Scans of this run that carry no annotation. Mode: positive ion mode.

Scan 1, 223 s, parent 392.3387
mz,RA
57.0723,2.5
71.0874,3.4
72.0899,1.1
113.1330,2.3
114.1353,1.3
121.0281,2.1
149.0232,100.0
150.0263,50.9
167.0330,12.6
168.0360,7.4
262.1515,2.1
279.1611,4.0
280.1619,7.6
392.3369,6.6

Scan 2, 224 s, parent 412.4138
mz,RA
59.0631,3.3
83.0863,4.0
88.1131,2.2
109.1014,3.5
123.1165,4.0
137.1300,3.3
165.1631,3.7
251.2467,3.5
301.1430,5.0
377.3252,2.4
377.3446,6.5
377.3702,3.2
395.3907,100.0
412.4090,37.5

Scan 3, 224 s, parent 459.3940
mz,RA
59.0620,35.9
69.0467,28.5
88.1135,14.0
301.1354,29.4
301.1517,16.2
316.1792,10.0
353.2977,6.5
399.2585,3.5
399.3304,10.4
410.3302,3.5
424.3929,8.0
427.3370,7.2
442.3409,10.9
459.3954,100.0

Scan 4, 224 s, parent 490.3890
mz,RA
100.1127,31.2
123.1146,5.8
279.1581,4.6
317.0969,4.9
351.3002,5.2
359.3134,11.8
391.2730,16.4
417.3608,30.2
455.2479,4.4
455.3487,37.2
473.2511,6.0
473.2803,6.0
473.2956,4.5
490.3933,100.0

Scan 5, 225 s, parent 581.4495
mz,RA
59.0603,4.1
88.1098,1.2
191.1635,1.3
301.1408,17.4
302.1437,21.1
303.1463,18.4
359.1797,1.4
423.3229,1.5
521.2748,1.3
521.3075,3.0
521.3496,3.4
523.4949,3.9
546.4548,1.3
581.4521,100.0

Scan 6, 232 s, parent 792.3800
mz,RA
579.2288,1.1
607.5581,3.0
657.2763,10.6
697.3058,7.8
775.3537,100.0
792.3822,18.7

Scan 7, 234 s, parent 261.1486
mz,RA
98.9761,100.0
99.9769,15.3
140.0024,18.4
141.0009,39.9
158.9934,22.8
159.0326,37.5
160.0010,16.4
174.0895,13.7
200.0590,22.0
201.0353,14.7
201.0558,11.0
201.0760,16.5
226.1856,17.5
244.1938,12.1

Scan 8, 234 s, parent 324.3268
mz,RA
86.0988,0.8
149.0229,16.8
170.1565,1.5
181.0671,1.9
205.0858,6.5
223.1045,1.5
223.1139,0.6
223.1423,1.9
242.2424,1.0
279.0892,1.8
279.1564,14.2
282.1833,3.4
289.1630,1.9
324.3265,100.0

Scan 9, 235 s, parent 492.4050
mz,RA
60.0826,1.2
101.1075,2.4
102.1276,100.0
149.0231,2.3
251.0452,3.6
307.1130,6.6
362.1945,1.5
363.1734,19.5
391.2832,1.8
411.0911,1.5
419.2356,12.2
475.1715,1.7
475.3040,32.9
492.4035,77.2

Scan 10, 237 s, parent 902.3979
mz,RA
119.0856,1.0
571.1660,1.4
649.2124,5.0
689.2439,5.6
729.2761,2.0
767.2901,13.1
807.3221,10.7
882.5421,2.2
885.3684,100.0
886.3685,8.7
887.3269,4.7
887.7663,1.6
902.3948,11.9

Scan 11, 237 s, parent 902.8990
mz,RA
649.2106,2.4
650.2158,2.3
689.2433,2.8
690.2484,2.9
767.2916,6.4
768.2941,8.9
807.3238,4.4
808.3260,7.2
883.5400,1.2
885.3679,57.0
886.3707,100.0
887.3715,4.7
902.8981,3.4

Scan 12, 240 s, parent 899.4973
mz,RA
639.4968,3.4
794.5027,1.6
882.5597,2.6
885.3596,4.1
885.3841,4.7
886.3735,2.6
887.3474,2.1
888.4204,1.7
890.3711,2.4
890.3920,1.4
891.3787,100.0
892.3873,37.2
893.3755,1.3
894.3726,3.4

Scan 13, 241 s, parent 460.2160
mz,RA
91.0558,23.3
119.0854,64.5
239.0436,7.0
313.2688,8.6
315.1113,8.0
377.0561,26.8
417.0772,7.7
417.0898,7.2
425.3300,9.9
425.3710,6.7
443.3683,12.7
453.0901,7.5
455.1086,9.1
460.2148,100.0

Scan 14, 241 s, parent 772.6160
mz,RA
133.0861,1.4
184.0746,5.3
364.2608,3.1
373.2235,1.5
385.3684,1.4
391.2417,1.8
613.5016,2.3
631.4895,3.0
711.5750,1.8
736.5063,2.4
754.4986,3.2
755.5659,2.6
755.5941,6.7
772.6108,100.0

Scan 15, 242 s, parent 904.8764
mz,RA
651.2162,1.6
691.2463,2.0
767.2865,2.1
768.2889,2.0
769.2953,5.0
770.2979,4.5
809.3292,3.6
810.3315,3.7
885.3685,25.7
886.3715,11.0
887.3749,46.0
888.3770,100.0
889.3787,2.7
904.8713,6.7

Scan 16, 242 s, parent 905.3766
mz,RA
651.2139,1.0
691.2446,1.0
692.2544,1.1
768.2921,1.1
769.2949,2.7
770.2986,4.6
809.3263,1.7
810.3314,3.8
885.3696,9.2
886.3726,10.6
887.3768,6.7
888.3769,100.0

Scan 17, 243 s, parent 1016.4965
mz,RA
86.0972,1.6
132.1119,4.0
132.1384,34.4
885.3672,5.0
885.4095,4.2
886.3940,3.7
902.4297,2.1
907.3335,2.1
907.3752,5.6
908.3307,1.6
908.3974,3.2
975.3021,7.5
999.4766,5.3
1016.5046,100.0

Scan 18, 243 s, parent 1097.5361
mz,RA
391.2871,3.1
689.2491,1.3
767.2900,3.4
807.3184,2.6
885.3697,100.0
886.3710,29.4
902.3967,22.6
902.9028,4.9
903.4010,4.4
1097.5482,2.8

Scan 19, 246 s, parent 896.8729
mz,RA
649.2200,1.5
689.2509,1.6
767.2864,5.2
768.2878,2.7
807.3233,4.3
885.3726,85.0
886.3730,40.4
887.3720,3.2
888.3755,5.7
888.8711,3.3
890.3755,4.2
891.3794,100.0
892.3840,25.4
896.8817,33.9

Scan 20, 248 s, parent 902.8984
mz,RA
690.2477,1.2
767.2905,2.4
768.2955,5.2
807.3194,1.6
808.3275,4.0
885.3711,15.4
886.3731,100.0

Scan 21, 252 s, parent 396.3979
mz,RA
59.0622,89.8
118.0834,2.8
118.1221,3.3
127.0834,3.6
196.1274,2.3
337.2579,2.4
338.3365,8.8
343.3367,2.4
364.3285,3.1
378.3724,5.6
379.2583,3.1
379.3085,3.3
379.3523,6.5
396.3938,100.0

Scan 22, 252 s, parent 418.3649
mz,RA
88.1145,4.8
261.0445,5.8
313.2719,4.0
350.3312,12.8
358.2787,11.2
365.3156,9.1
377.1170,5.0
377.3277,4.7
383.2884,6.2
383.3271,40.4
400.3199,7.7
401.2128,7.0
401.3409,100.0
418.3615,77.0

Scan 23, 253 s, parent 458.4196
mz,RA
88.1125,87.3
315.1875,9.4
391.3502,12.9
397.2975,11.3
398.2942,45.5
405.3669,10.9
409.3593,18.2
417.3014,9.9
423.3788,31.2
441.2927,10.7
441.3270,27.3
441.3708,11.8
441.3963,20.4
458.4178,100.0

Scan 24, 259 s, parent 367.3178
mz,RA
88.1134,90.4
89.1157,34.2
127.0858,2.0
133.0979,1.2
149.0233,1.8
263.0253,1.6
280.1044,4.0
283.1982,1.4
301.1397,6.9
322.3097,3.9
331.2966,1.1
335.2944,2.6
350.3236,1.1
367.3214,100.0

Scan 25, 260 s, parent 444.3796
mz,RA
59.0630,28.8
153.1261,4.5
171.1468,8.3
185.1214,24.2
239.2363,11.2
257.2444,4.4
297.2392,6.3
409.3497,20.2
409.3763,21.2
409.4004,9.2
427.3043,7.5
427.3278,5.6
427.3797,56.4
444.3842,100.0

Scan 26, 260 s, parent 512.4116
mz,RA
88.1126,8.0
89.0627,6.4
133.0852,24.9
149.0225,6.2
177.1181,6.8
251.1697,6.7
327.1996,100.0
351.2568,9.5
477.4289,11.1
495.2341,7.6
495.2759,5.7
495.3818,29.8
495.3985,5.7
495.4200,7.6

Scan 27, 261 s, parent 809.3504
mz,RA
59.0605,3.0
184.0731,4.5
309.2404,6.9
310.2490,4.9
385.2610,3.0
386.2749,6.2
419.3448,3.0
624.5026,3.7
668.5453,6.4
791.5394,9.4
791.5842,3.3
792.6638,3.0
807.1004,4.2
809.3498,100.0

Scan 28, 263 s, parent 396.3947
mz,RA
59.0630,100.0
118.1236,4.6
123.1166,3.4
134.0906,2.7
338.3520,4.3
347.2919,8.6
351.3438,4.3
354.3015,20.4
378.2111,3.0
379.2809,4.5
379.3044,3.0
379.3231,6.8
379.3547,13.5
396.3916,90.2

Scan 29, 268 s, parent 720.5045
mz,RA
149.0227,4.6
184.0731,2.8
301.1358,3.2
311.2579,58.4
312.2612,60.1
313.1428,11.8
330.1720,2.3
391.2831,9.3
442.3018,3.9
548.4719,3.9
605.5466,19.8
684.4655,3.2
702.4807,2.5
720.5004,100.0

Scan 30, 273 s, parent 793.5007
mz,RA
311.2582,49.8
385.2741,27.6
431.2153,1.8
432.2199,2.5
433.2200,1.9
481.2349,2.5
482.2410,3.9
483.2390,3.3
515.4587,3.9
608.5615,1.5
621.4930,3.3
757.4697,1.2
775.5024,4.1
793.4945,100.0

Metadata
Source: Mus musculus
This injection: genotype: RAGE knockout; material: macrophages; treatment: adipocyte conditioned medium, BSA; method: QTOF positive mode
Study: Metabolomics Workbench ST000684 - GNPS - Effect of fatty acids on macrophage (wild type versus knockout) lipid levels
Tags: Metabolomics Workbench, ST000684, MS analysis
